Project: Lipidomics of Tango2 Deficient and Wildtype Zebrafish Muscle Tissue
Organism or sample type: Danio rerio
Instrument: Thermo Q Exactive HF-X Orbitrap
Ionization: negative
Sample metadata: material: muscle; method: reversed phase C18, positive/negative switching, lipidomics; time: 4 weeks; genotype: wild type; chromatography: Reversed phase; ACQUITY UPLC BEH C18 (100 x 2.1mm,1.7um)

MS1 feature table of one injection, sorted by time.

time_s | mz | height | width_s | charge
458 | 827.4760 | 7.6e5 | 11 | -
458 | 993.6146 | 5.3e5 | 8 | -
458 | 855.4965 | 5.2e5 | 12 | -
458 | 1057.4686 | 4.4e5 | 8 | -
458 | 922.5487 | 3.9e5 | 8 | -
458 | 778.5075 | 3.3e5 | 7 | -
458 | 323.0128 | 3.2e5 | 14 | -
460 | 848.5733 | 1.2e6 | 10 | 1
460 | 479.4479 | 9.4e5 | 8 | 1
460 | 814.5641 | 8.2e5 | 23 | 1
460 | 837.0926 | 4.0e5 | 22 | -
460 | 922.4971 | 3.4e5 | 5 | 1
460 | 984.5126 | 3.2e5 | 5 | -
461 | 732.4636 | 2.4e6 | 8 | 1
461 | 588.4315 | 7.8e5 | 14 | 1
461 | 803.4745 | 4.1e5 | 20 | 1
461 | 823.0756 | 3.6e5 | 23 | -
461 | 874.4675 | 3.1e5 | 15 | -
461 | 672.2687 | 3.1e5 | 7 | -
462 | 696.2441 | 6.7e5 | 5 | -
462 | 815.4898 | 5.8e5 | 5 | -
462 | 593.4079 | 4.6e5 | 5 | -
462 | 802.5637 | 4.6e5 | 15 | -
462 | 535.4013 | 4.5e5 | 5 | -
464 | 784.5521 | 2.3e6 | 9 | 1
464 | 817.5049 | 1.8e6 | 8 | 1
465 | 953.5219 | 4.4e6 | 8 | 1
465 | 818.5577 | 3.3e6 | 9 | 1
465 | 409.3124 | 2.2e6 | 8 | 1
465 | 854.5373 | 1.9e6 | 7 | 1
466 | 858.5327 | 2.2e6 | 8 | 1
466 | 798.5131 | 1.3e6 | 8 | 1
466 | 407.2962 | 6.6e5 | 5 | -
466 | 631.4845 | 6.4e5 | 7 | -
466 | 620.4586 | 5.1e5 | 7 | -
466 | 681.4972 | 4.6e5 | 9 | -
466 | 609.0347 | 4.0e5 | 30 | -
466 | 471.0250 | 3.6e5 | 9 | -
466 | 851.1063 | 3.4e5 | 5 | -
468 | 844.5741 | 3.7e6 | 11 | 1
468 | 829.4895 | 3.5e6 | 16 | -
468 | 810.5674 | 2.3e6 | 9 | -
468 | 811.5766 | 2.2e6 | 8 | 1
468 | 874.5854 | 9.2e5 | 11 | -
468 | 898.4946 | 6.0e5 | 7 | -
469 | 1648.0644 | 4.4e6 | 5 | 1
469 | 836.5025 | 3.3e6 | 8 | 1
469 | 863.5248 | 3.0e6 | 7 | 1
469 | 914.5186 | 2.1e6 | 8 | 1
469 | 743.4689 | 8.2e5 | 7 | 1
469 | 1639.0362 | 8.2e5 | 5 | -
469 | 1033.4671 | 8.0e5 | 8 | -
469 | 960.5114 | 7.5e5 | 7 | 1
469 | 691.5056 | 6.2e5 | 7 | -
469 | 843.0641 | 6.2e5 | 34 | -
469 | 1716.0502 | 5.6e5 | 5 | -
469 | 831.4983 | 4.8e5 | 8 | -
469 | 341.3065 | 4.5e5 | 7 | -
469 | 301.2177 | 4.0e5 | 5 | -
469 | 1007.2624 | 3.5e5 | 22 | -
469 | 906.1890 | 3.3e5 | 24 | 3
469 | 737.5839 | 3.3e5 | 7 | -
470 | 914.6155 | 8.9e5 | 15 | 1
470 | 1584.0123 | 8.3e5 | 5 | 1
470 | 770.5355 | 3.5e5 | 7 | -
470 | 549.4901 | 3.1e5 | 9 | -
472 | 509.4589 | 8.7e5 | 7 | -
472 | 795.5476 | 7.1e5 | 5 | 1
472 | 947.4886 | 5.8e5 | 8 | -
472 | 223.0283 | 3.4e5 | 24 | -
473 | 828.4843 | 2.2e6 | 13 | -
473 | 770.5014 | 2.1e6 | 9 | 1
473 | 710.4784 | 1.3e6 | 7 | -
473 | 768.4636 | 1.3e6 | 7 | -
473 | 850.4668 | 4.6e5 | 7 | -
474 | 900.4826 | 5.9e6 | 8 | 1
474 | 884.5086 | 2.7e6 | 8 | 1
474 | 1680.0284 | 2.2e6 | 12 | 1
474 | 1019.4288 | 2.0e6 | 17 | 1
474 | 866.5074 | 1.9e6 | 8 | -
474 | 1781.9914 | 7.9e5 | 5 | -
474 | 593.5172 | 5.3e5 | 11 | -
474 | 1765.0206 | 5.1e5 | 5 | -
476 | 1758.0068 | 3.4e6 | 9 | 1
476 | 602.4475 | 2.8e6 | 9 | 1
476 | 978.4247 | 1.3e6 | 16 | 1
476 | 968.4702 | 9.5e5 | 15 | -
476 | 327.2332 | 8.9e5 | 16 | -
476 | 1023.4256 | 8.6e5 | 7 | -
476 | 916.4573 | 8.2e5 | 8 | -
476 | 463.2264 | 7.6e5 | 12 | -
477 | 362.2379 | 1.7e6 | 5 | -
477 | 1678.0129 | 1.1e6 | 9 | 1
477 | 893.5362 | 1.1e6 | 5 | -
477 | 1624.0624 | 8.7e5 | 5 | -
477 | 891.3930 | 6.2e5 | 15 | -
477 | 1631.0208 | 5.3e5 | 15 | 1
477 | 367.0182 | 4.9e5 | 15 | -
478 | 1600.0631 | 6.5e6 | 7 | 1
478 | 736.4942 | 3.9e6 | 11 | 1
478 | 890.5201 | 1.8e6 | 8 | -
478 | 812.5001 | 1.7e6 | 7 | 1
478 | 277.2174 | 1.2e6 | 7 | -
478 | 878.9673 | 6.1e5 | 13 | -
478 | 1664.0530 | 6.1e5 | 11 | -
478 | 683.0478 | 4.4e5 | 46 | -
478 | 207.1390 | 4.4e5 | 8 | -
478 | 1365.9807 | 4.3e5 | 21 | -
478 | 320.9964 | 3.3e5 | 12 | -
480 | 1674.0803 | 5.4e6 | 7 | 1
480 | 843.5206 | 9.4e5 | 5 | -
480 | 651.0565 | 6.3e5 | 57 | -
480 | 819.0809 | 5.4e5 | 30 | -
480 | 563.5062 | 4.2e5 | 15 | -
480 | 391.0001 | 3.8e5 | 46 | -
481 | 1730.0475 | 4.0e6 | 8 | 1
481 | 929.5217 | 3.7e6 | 8 | -
481 | 886.5174 | 1.8e6 | 9 | -
481 | 719.4680 | 9.4e5 | 12 | 1
481 | 572.4368 | 7.2e5 | 12 | -
481 | 767.4675 | 7.1e5 | 8 | -
481 | 236.9958 | 6.1e5 | 39 | -
481 | 888.5163 | 5.3e5 | 8 | -
481 | 203.0325 | 5.1e5 | 33 | -
482 | 590.4475 | 4.3e6 | 7 | 1
482 | 473.2834 | 1.4e6 | 37 | 1
482 | 1610.0251 | 1.1e6 | 5 | 1
482 | 1565.9660 | 7.5e5 | 122 | -
482 | 559.0367 | 7.3e5 | 25 | -
482 | 964.5350 | 6.9e5 | 7 | -
482 | 817.4917 | 6.3e5 | 7 | -
482 | 804.4834 | 4.8e5 | 28 | -
484 | 1536.0113 | 1.2e6 | 9 | 1
484 | 607.4232 | 5.0e5 | 7 | -
484 | 593.5168 | 4.1e5 | 8 | -
484 | 628.0434 | 4.0e5 | 13 | -
485 | 604.4635 | 2.6e6 | 8 | 1
485 | 834.5319 | 2.3e6 | 21 | 1
485 | 832.5737 | 1.4e6 | 17 | 1
485 | 955.5370 | 1.1e6 | 7 | -
485 | 826.5628 | 9.7e5 | 8 | 1
485 | 826.4657 | 9.4e5 | 5 | -
485 | 841.4884 | 8.7e5 | 5 | -
485 | 798.5670 | 8.6e5 | 15 | 1
485 | 306.9993 | 5.7e5 | 46 | -
486 | 854.5005 | 3.2e6 | 25 | -
486 | 876.5437 | 2.6e6 | 7 | 1
486 | 809.5227 | 8.3e5 | 8 | -
486 | 565.5216 | 7.3e5 | 9 | -
486 | 932.5390 | 5.6e5 | 9 | -
486 | 509.4587 | 4.2e5 | 16 | -
488 | 816.5214 | 9.2e5 | 5 | -
489 | 867.5070 | 3.0e6 | 5 | 1
489 | 566.4439 | 1.7e6 | 7 | -
489 | 748.4959 | 9.7e5 | 11 | -
490 | 767.4907 | 2.1e6 | 5 | -
490 | 910.1450 | 6.3e5 | 11 | -
490 | 1729.0373 | 4.8e5 | 5 | -
492 | 1650.0797 | 4.0e6 | 7 | 1
492 | 1706.0481 | 3.4e6 | 11 | 1
492 | 784.5174 | 1.4e6 | 15 | 1
492 | 1586.0291 | 1.2e6 | 12 | 1
492 | 1769.0859 | 9.3e5 | 5 | -
492 | 1059.4813 | 8.1e5 | 8 | -
492 | 986.5264 | 8.0e5 | 9 | -
493 | 862.5187 | 3.3e6 | 9 | -
493 | 218.8736 | 2.8e6 | 8 | -
493 | 940.5356 | 2.0e6 | 11 | 1
493 | 864.5192 | 1.9e6 | 8 | 1
493 | 889.5374 | 1.9e6 | 9 | 1
493 | 769.4821 | 1.8e6 | 8 | -
493 | 1624.0583 | 7.5e5 | 11 | 1
493 | 715.6145 | 6.6e5 | 7 | -
493 | 353.2005 | 4.0e5 | 22 | -
494 | 1676.0955 | 3.2e6 | 7 | 1
494 | 1562.0294 | 1.6e6 | 8 | 1
494 | 1733.0716 | 8.5e5 | 7 | -
494 | 347.0119 | 5.8e5 | 37 | -
494 | 775.5134 | 5.6e5 | 16 | -
496 | 446.3774 | 6.5e6 | 8 | 1
496 | 1612.0427 | 1.8e6 | 8 | 1
496 | 780.5221 | 1.3e6 | 7 | -
496 | 825.5930 | 9.5e5 | 7 | -
496 | 1683.0517 | 9.5e5 | 9 | 1
496 | 701.5861 | 6.9e5 | 22 | -
497 | 736.4931 | 4.6e6 | 8 | 1
497 | 828.5790 | 4.1e6 | 9 | 1
497 | 852.5431 | 2.8e6 | 7 | 1
497 | 811.5392 | 2.1e6 | 11 | -
497 | 770.4966 | 1.5e6 | 11 | -
497 | 876.4827 | 1.5e6 | 7 | 1
497 | 792.5203 | 9.6e5 | 7 | -
497 | 479.4476 | 6.5e5 | 12 | -
497 | 683.0464 | 5.5e5 | 9 | -
498 | 362.2379 | 6.7e6 | 8 | 1
498 | 1039.6565 | 3.9e6 | 7 | 1
498 | 793.4810 | 2.7e6 | 16 | 1
498 | 631.4623 | 2.1e6 | 5 | -
498 | 487.1835 | 1.0e6 | 135 | -
498 | 710.4789 | 8.5e5 | 5 | -
